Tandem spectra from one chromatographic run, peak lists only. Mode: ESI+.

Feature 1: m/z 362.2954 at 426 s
270.235 100
362.295 75
271.232 20
91.053 17
126.087 9
231.098 8
217.099 7
255.207 7
301.166 7
223.046 6
108.077 6
135.108 6
190.888 6
235.143 6
281.139 6
166.084 6
220.084 6
184.122 5
292.079 5
151.038 5
181.031 5
121.099 5

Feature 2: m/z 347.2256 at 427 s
347.223 100
175.083 50
218.076 43
149.067 33
221.086 25
244.200 20
330.198 20
192.062 19
158.058 16
270.178 16
287.198 15
174.047 14
160.074 13
161.070 11
286.214 11
123.051 10
304.216 10
173.087 10
145.050 10
130.060 9
159.065 9
219.078 9

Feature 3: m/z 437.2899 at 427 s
276.187 100
267.195 56
339.222 49
204.170 44
159.114 28
321.213 28
180.096 27
339.277 25
213.159 24
168.099 24
121.101 21
144.081 21
278.204 21
155.092 21
147.036 21
275.202 20
99.079 19
311.133 19
161.132 19
335.186 18
297.108 18
120.077 17

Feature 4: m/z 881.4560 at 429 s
464.206 100
589.287 53
881.456 33
465.209 26
590.290 18
591.287 8
180.095 8
756.381 7
466.209 6
299.134 5
194.113 4
133.082 4
347.149 4
370.189 4
592.296 3
420.211 3
593.323 3
587.273 3
469.240 3
371.206 3
166.082 2
144.075 2

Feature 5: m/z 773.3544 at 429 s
358.118 100
314.129 75
483.199 69
180.098 60
773.350 56
133.084 54
168.099 35
166.086 34
648.274 30
359.124 28
604.279 27
144.074 26
124.079 25
356.104 25
146.091 25
177.109 24
303.168 24
293.176 23
439.209 22
484.203 22
523.187 21
199.116 21

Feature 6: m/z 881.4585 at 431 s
464.207 100
589.286 66
881.457 36
465.208 30
590.287 23
180.097 15
591.296 12
756.379 12
466.218 9
155.067 8
293.177 7
301.146 7
462.193 6
757.370 6
177.110 5
593.313 5
168.094 5
133.078 5
347.149 5
116.070 5
755.372 5
878.503 4

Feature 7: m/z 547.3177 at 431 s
180.097 100
257.156 44
422.233 32
300.173 30
133.083 26
545.328 25
168.098 24
299.171 20
124.078 18
177.105 17
255.145 13
126.089 11
303.163 11
301.176 11
181.100 10
102.066 10
305.178 9
134.093 9
146.088 9
166.086 8
221.133 8
529.328 8

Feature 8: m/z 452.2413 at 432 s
160.071 100
130.060 20
168.097 17
180.095 14
161.073 12
169.097 7
293.175 7
138.086 6
132.075 6
173.091 4
173.128 4
162.087 4
177.162 4
201.156 4
149.087 4
183.107 4
326.130 4
229.194 4
268.122 3
275.167 3
149.127 3
143.080 3

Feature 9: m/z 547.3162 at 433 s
180.095 100
422.233 83
124.077 39
257.154 36
102.065 36
423.234 33
133.083 33
255.145 31
177.105 29
300.174 28
181.100 23
299.164 22
166.083 19
425.257 19
545.327 19
221.130 18
297.118 17
144.069 16
424.241 16
155.096 14
168.096 13
422.319 13

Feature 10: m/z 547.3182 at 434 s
422.237 100
180.097 77
133.085 68
300.176 57
255.142 48
299.173 47
124.077 38
423.240 35
257.158 33
545.334 31
258.174 26
161.065 24
177.109 23
168.100 19
181.101 19
144.070 18
146.095 18
424.244 18
102.068 18
463.280 18
188.108 16
545.253 16

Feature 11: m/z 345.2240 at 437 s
285.202 100
146.063 49
284.206 41
345.228 35
184.080 30
219.080 25
172.043 20
222.119 19
185.075 19
206.073 18
147.059 17
161.072 17
187.088 16
286.204 15
170.062 15
240.236 14
199.091 12
252.132 11
205.065 10
162.059 10
216.069 10
310.185 9

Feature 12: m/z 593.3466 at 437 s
180.105 100
301.160 22
470.273 17
345.188 12
303.175 12
181.107 10
133.089 8
299.180 7
471.275 6
302.162 5
124.079 5
102.069 4
177.116 4
426.281 4
305.189 4
344.184 4
347.169 4
136.114 4
468.254 3
129.098 3
346.189 3
300.190 3

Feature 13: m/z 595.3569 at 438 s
180.104 100
303.173 14
470.272 12
181.106 11
345.186 10
595.357 8
301.158 7
305.185 5
136.113 5
304.177 4
133.086 4
471.277 3
166.091 3
302.163 3
343.169 3
126.094 3
426.280 3
177.113 3
129.091 3
124.080 3
138.095 2
300.185 2

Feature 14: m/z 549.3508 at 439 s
180.104 100
257.167 35
134.098 16
181.106 15
258.171 9
299.179 4
424.266 4
305.191 4
124.078 4
133.091 4
547.369 3
300.188 3
120.080 3
135.101 3
255.151 3
126.092 3
132.082 3
138.094 2
549.351 2

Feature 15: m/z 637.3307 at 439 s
345.148 100
180.104 27
346.152 26
177.114 5
133.088 5
347.155 4
181.106 4
166.092 3
102.070 3

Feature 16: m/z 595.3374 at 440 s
180.098 100
303.163 23
181.101 13
470.254 11
345.173 8
304.166 6
301.147 6
595.336 5
471.258 5
305.177 4
166.083 3
136.110 3
344.162 3
133.083 3
124.074 2

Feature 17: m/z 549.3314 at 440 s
180.097 100
257.159 38
134.093 19
181.101 14
547.338 14
258.160 9
549.335 8
135.096 8
133.083 7
300.178 6
425.254 5
177.108 5
124.075 4
424.253 4
293.179 4
126.086 4
240.102 4
299.173 4
166.082 3
301.178 3
107.086 3
255.139 3

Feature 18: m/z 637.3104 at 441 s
345.137 100
180.098 25
346.138 21
124.078 14
146.088 11
168.099 10
315.161 10
221.129 9
347.137 9
133.080 7
102.066 7
177.106 7
129.090 6
254.140 6
344.099 6
126.088 6
199.111 6
160.041 6
166.086 5
147.118 5
154.047 5
326.131 5

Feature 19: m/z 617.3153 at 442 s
313.144 100
202.078 80
325.143 59
315.160 42
617.317 33
314.147 15
327.157 14
329.086 14
203.081 13
326.148 11
316.163 9
180.096 9
148.071 8
492.242 7
281.156 7
146.054 6
311.122 5
133.081 5
181.099 5
328.161 5
168.100 5
367.149 4

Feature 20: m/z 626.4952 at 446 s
626.495 100
133.089 36
388.350 34
180.105 34
432.385 33
102.071 28
177.118 21
146.092 20
144.085 19
476.408 17
287.176 17
167.098 17
124.084 16
199.094 16
344.168 16
470.282 16
593.350 15
166.094 15
202.980 14
269.072 14
378.125 13
261.118 13

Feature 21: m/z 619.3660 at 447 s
315.178 100
202.090 63
327.179 31
619.367 18
316.181 18
148.077 13
180.108 11
313.162 9
328.181 7
203.093 7
317.184 3
325.163 3
617.354 3
283.187 3

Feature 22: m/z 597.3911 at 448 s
180.112 100
181.112 47
305.198 26
126.096 8
306.199 5
138.096 4
182.113 3
303.180 3

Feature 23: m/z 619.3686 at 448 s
315.179 100
202.090 71
327.179 32
180.108 23
619.367 23
316.181 20
148.078 13
203.093 9
328.181 7
349.154 5
367.164 4
181.111 3
313.163 3
331.145 3
317.184 3
510.245 2

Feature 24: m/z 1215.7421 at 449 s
619.369 100
315.179 34
620.371 32
327.178 17
621.372 6
316.181 6
202.090 5
617.351 4
328.182 3

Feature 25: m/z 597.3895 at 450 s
180.111 100
181.111 36
305.196 19
126.096 5
306.199 3
182.113 3
138.095 3

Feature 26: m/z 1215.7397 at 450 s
619.367 100
315.178 48
620.369 38
327.178 21
621.371 9
316.180 8
202.090 8
328.183 5
617.351 5
618.350 2

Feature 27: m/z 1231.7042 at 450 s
635.333 100
1231.707 60
510.244 53
636.336 46
456.231 18
511.246 15
349.156 13
367.168 12
637.342 9
633.314 8
457.237 8
180.108 6
512.252 6
939.522 6
155.073 5
1229.707 4
634.330 4
305.196 4
331.146 4
368.171 4
508.235 4
638.329 4

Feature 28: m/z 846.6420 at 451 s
846.641 100
293.190 13
276.118 13
143.112 11
477.415 11
180.110 10
235.095 10
388.361 10
126.061 9
476.415 8
168.075 7
520.433 7
332.089 6
126.094 6
414.281 6
844.394 6
303.172 6
275.185 6
428.266 6
433.388 6
652.511 6
130.098 6

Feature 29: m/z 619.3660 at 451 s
315.177 100
202.090 63
327.177 23
316.181 18
619.366 17
148.078 17
203.091 10
328.180 6
180.106 6
313.164 3
317.181 2
283.188 2

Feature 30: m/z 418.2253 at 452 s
130.069 100
289.163 58
229.139 28
301.163 26
290.166 15
131.072 11
147.120 9
302.167 9
271.152 9
295.151 8
357.288 8
230.146 5
273.167 5
135.120 5
263.087 5
152.075 5
243.154 5
133.105 4
418.226 4
259.142 4
149.139 4
247.181 4

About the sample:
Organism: Homo sapiens
Mass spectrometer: maXis
Study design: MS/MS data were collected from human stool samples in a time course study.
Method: maXis instrument, MS/MS
Material: stool
Dataset: Human Stool Study from Human Stool
Keywords: Human, Time Course, Stool
Repository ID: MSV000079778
